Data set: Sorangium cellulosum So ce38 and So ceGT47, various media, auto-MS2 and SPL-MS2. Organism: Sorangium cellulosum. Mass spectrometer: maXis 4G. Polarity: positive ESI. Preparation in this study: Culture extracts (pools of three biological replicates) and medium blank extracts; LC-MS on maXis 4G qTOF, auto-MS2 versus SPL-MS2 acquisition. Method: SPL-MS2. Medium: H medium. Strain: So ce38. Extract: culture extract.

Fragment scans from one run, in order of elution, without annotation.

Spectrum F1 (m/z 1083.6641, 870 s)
[1083.6710,3]; [727.5449,4]; [700.5291,2]; [636.5320,3]; [620.5026,2]; [555.3335,10]; [554.3313,37]; [554.2719,2]; [553.3278,100]; [551.3097,2]; [535.3156,4]; [513.3355,5]; [509.3376,3]; [496.3261,3]; [495.3174,3]; [492.3307,2]; [491.3261,6]; [286.1868,2]

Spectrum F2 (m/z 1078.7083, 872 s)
[597.5542,3]; [555.3301,6]; [554.3303,26]; [553.3271,100]; [535.3158,6]; [514.3351,4]; [513.3344,10]; [496.3328,7]; [495.3235,11]; [491.3260,14]; [377.2461,5]; [330.2305,3]; [313.1835,3]; [309.1864,4]; [295.1680,4]; [285.1853,8]; [284.1733,5]; [283.1681,3]; [269.1494,4]; [263.1758,3]; [249.1636,4]; [247.1488,4]; [229.1611,6]; [223.1478,5]; [217.1203,3]; [213.1274,3]; [211.1481,4]; [199.1520,3]

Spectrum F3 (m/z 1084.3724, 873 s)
[555.3335,8]; [554.3311,46]; [553.3276,100]; [536.3209,3]; [535.3173,7]; [509.3355,4]; [492.3298,4]; [491.3266,12]

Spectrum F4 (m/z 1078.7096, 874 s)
[555.3373,4]; [554.3302,26]; [553.3270,100]; [536.3203,3]; [535.3164,7]; [513.3366,3]; [509.3361,3]; [496.3289,5]; [495.3240,10]; [492.3316,3]; [491.3267,12]; [451.3384,2]; [439.2595,2]; [377.2448,2]; [361.2188,3]; [295.1691,3]; [283.1696,2]; [269.1519,3]; [209.1308,4]

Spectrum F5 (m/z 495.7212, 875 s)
[382.2605,43]; [381.2565,57]; [301.1941,63]; [288.1827,46]; [275.1778,55]; [273.1650,58]; [271.1479,47]; [262.1705,39]; [261.1626,61]; [257.1305,41]; [249.1646,81]; [247.1473,100]; [235.1492,86]; [234.1344,42]; [233.1325,78]; [225.1645,44]; [223.1491,60]; [221.1327,87]; [219.1161,57]; [209.1322,60]; [207.1159,55]; [199.1485,38]; [197.1316,75]; [195.1177,48]; [193.1007,45]; [183.1167,43]; [181.1013,85]; [169.1023,47]

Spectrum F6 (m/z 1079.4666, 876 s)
[555.3325,3]; [554.3305,24]; [553.3279,100]; [536.3196,2]; [535.3154,7]; [509.3393,5]; [496.3282,3]; [495.3246,7]; [492.3319,4]; [491.3271,12]; [439.2595,2]

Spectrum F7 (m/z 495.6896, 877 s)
[382.2618,34]; [342.2341,41]; [307.1696,46]; [287.1781,33]; [285.1634,39]; [275.1789,31]; [263.1781,35]; [261.1642,59]; [259.1485,62]; [249.1632,34]; [247.1499,61]; [246.1364,34]; [245.1316,59]; [237.1625,43]; [235.1476,100]; [234.1394,40]; [233.1313,62]; [225.1639,43]; [223.1477,39]; [221.1307,33]; [219.1164,35]; [211.1489,37]; [209.1322,59]; [207.1173,49]; [197.1324,57]; [195.1163,44]; [193.1014,39]; [183.1162,36]

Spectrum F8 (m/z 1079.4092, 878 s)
[555.3328,4]; [554.3311,25]; [553.3279,100]; [535.3154,7]; [513.3358,2]; [509.3354,4]; [496.3289,4]; [495.3244,9]; [492.3289,5]; [491.3281,15]; [439.2590,2]; [329.2276,2]; [269.1542,3]; [233.1336,2]

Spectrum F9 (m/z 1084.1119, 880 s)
[896.1920,6]; [556.3350,3]; [555.3333,8]; [554.3301,44]; [553.3268,100]; [536.3190,4]; [535.3197,6]; [509.3387,6]; [492.3294,5]; [491.3261,10]; [439.2538,3]; [232.9236,4]

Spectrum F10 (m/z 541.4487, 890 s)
[541.4496,100]

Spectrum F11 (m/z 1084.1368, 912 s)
[1078.7155,2]; [728.5395,2]; [727.5352,4]; [701.5403,5]; [700.5227,6]; [674.5092,2]; [556.3369,2]; [555.3378,11]; [554.3302,38]; [553.3270,100]; [553.2278,3]; [551.3160,5]; [541.4472,3]; [536.3220,4]; [535.3170,9]; [513.3346,3]; [509.3354,4]; [496.3283,3]; [495.3213,2]; [492.3309,4]; [491.3271,12]

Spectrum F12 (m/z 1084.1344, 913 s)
[1079.7169,3]; [1078.7186,2]; [727.5421,3]; [700.5262,4]; [556.3351,3]; [555.3364,10]; [554.3307,49]; [553.3277,100]; [552.3105,3]; [551.3102,4]; [536.3198,3]; [535.3164,9]; [509.3381,3]; [495.3235,2]; [492.3272,6]; [491.3256,12]

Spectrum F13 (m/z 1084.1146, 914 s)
[1045.3857,2]; [728.5405,3]; [727.5351,7]; [701.5296,2]; [700.5254,4]; [555.3337,13]; [554.3304,42]; [553.3276,100]; [552.3167,3]; [551.3111,4]; [536.3168,4]; [535.3164,11]; [513.3337,2]; [510.3447,2]; [509.3391,6]; [497.3393,2]; [495.3223,5]; [492.3274,4]; [491.3260,8]; [270.1570,2]

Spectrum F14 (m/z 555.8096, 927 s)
[554.0847,10]; [553.3156,10]; [352.2805,40]; [351.2779,100]

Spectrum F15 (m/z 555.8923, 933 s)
[487.4031,3]; [353.2817,5]; [352.2820,26]; [351.2789,100]; [205.1962,3]; [147.0921,2]

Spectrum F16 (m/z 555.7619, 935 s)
[497.3349,4]; [352.2819,26]; [351.2795,100]; [325.6611,4]; [205.1932,4]

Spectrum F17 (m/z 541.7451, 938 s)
[504.8918,16]; [349.2608,28]; [338.2659,26]; [337.2632,100]; [336.2568,34]; [282.2796,32]; [200.1284,13]

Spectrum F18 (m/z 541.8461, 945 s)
[339.2693,4]; [338.2666,23]; [337.2632,100]; [205.1960,4]; [201.1335,4]; [200.1304,13]; [199.1225,4]

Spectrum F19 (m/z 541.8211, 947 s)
[339.2672,3]; [338.2660,25]; [337.2635,100]; [206.1959,2]; [205.1951,4]; [200.1307,9]

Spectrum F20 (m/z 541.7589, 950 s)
[495.3251,12]; [353.2651,13]; [338.2649,29]; [337.2633,100]; [313.2708,16]; [200.1322,18]

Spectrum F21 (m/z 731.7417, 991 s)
[727.5380,11]; [713.5179,8]; [711.5415,13]; [701.5272,8]; [700.5256,16]; [660.5326,27]; [592.5006,11]; [591.5457,10]; [591.4965,25]; [590.5444,13]; [589.5356,48]; [588.5325,100]; [587.5215,43]; [586.5153,10]; [572.5238,8]; [571.5206,31]; [570.5205,57]; [569.5093,36]; [551.4991,9]; [365.3268,10]; [364.3203,14]; [363.3044,8]; [362.3034,16]; [337.2718,10]; [302.2851,12]; [287.2643,9]; [286.2614,8]; [285.2561,14]

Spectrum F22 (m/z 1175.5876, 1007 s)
[663.5385,3]; [662.5380,13]; [661.5345,42]; [660.5318,100]; [619.4963,7]; [618.4932,18]; [617.4882,49]; [521.4867,3]; [395.2545,6]; [281.2795,2]; [279.2692,5]

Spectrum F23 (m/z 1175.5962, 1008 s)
[1102.6573,3]; [1049.9697,2]; [729.5489,2]; [728.5399,4]; [700.5270,2]; [663.5374,4]; [662.5363,17]; [661.5351,51]; [660.5315,100]; [619.4921,3]; [618.4916,17]; [617.4877,42]; [521.4914,3]; [497.3410,4]; [395.2560,4]; [279.2691,3]

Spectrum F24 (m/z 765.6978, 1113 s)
[765.6990,100]; [703.0031,2]; [696.0688,3]; [687.5109,3]; [686.5447,5]; [672.5793,3]; [668.5051,2]; [660.5305,4]; [648.5297,5]; [636.5351,3]; [623.5210,3]; [622.5150,9]; [591.8959,3]; [562.5162,11]; [561.5118,21]; [551.6330,2]; [547.3842,3]; [357.3262,4]

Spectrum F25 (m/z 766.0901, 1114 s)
[700.5222,9]; [687.5533,19]; [686.5425,25]; [660.5291,22]; [649.5288,9]; [648.5305,22]; [636.5314,20]; [622.5142,21]; [613.5129,9]; [601.1642,12]; [599.5015,15]; [563.5139,11]; [562.5172,46]; [561.5129,100]; [550.6260,9]; [375.3026,9]; [283.2632,13]

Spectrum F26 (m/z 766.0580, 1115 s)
[763.6843,11]; [727.5372,9]; [686.5435,25]; [661.5350,8]; [660.5285,23]; [649.5270,14]; [648.5297,29]; [623.5223,15]; [622.5114,24]; [563.5190,16]; [562.5168,39]; [561.5121,100]; [383.3677,10]; [358.3316,9]

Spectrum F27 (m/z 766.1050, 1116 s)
[756.7100,13]; [687.5508,22]; [686.5419,32]; [661.5353,16]; [660.5329,35]; [649.5007,16]; [648.5277,26]; [636.5291,31]; [623.5165,29]; [622.5160,31]; [563.5195,29]; [562.5160,29]; [561.5145,100]

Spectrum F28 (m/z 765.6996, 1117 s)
[765.7018,100]; [729.5462,3]; [700.5248,6]; [686.5476,6]; [662.5416,3]; [660.5283,9]; [657.5620,4]; [649.5327,4]; [648.5320,4]; [636.5291,4]; [623.5153,6]; [622.5146,9]; [608.4661,5]; [593.9747,4]; [563.5239,4]; [562.5162,11]; [561.5112,28]

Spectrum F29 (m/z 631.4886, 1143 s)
[631.4891,100]; [623.5167,7]; [622.5138,15]; [599.5069,6]; [299.2554,5]

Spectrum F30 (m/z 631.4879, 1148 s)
[631.4873,100]; [622.5140,7]; [599.5034,5]; [375.2971,6]; [337.2694,7]
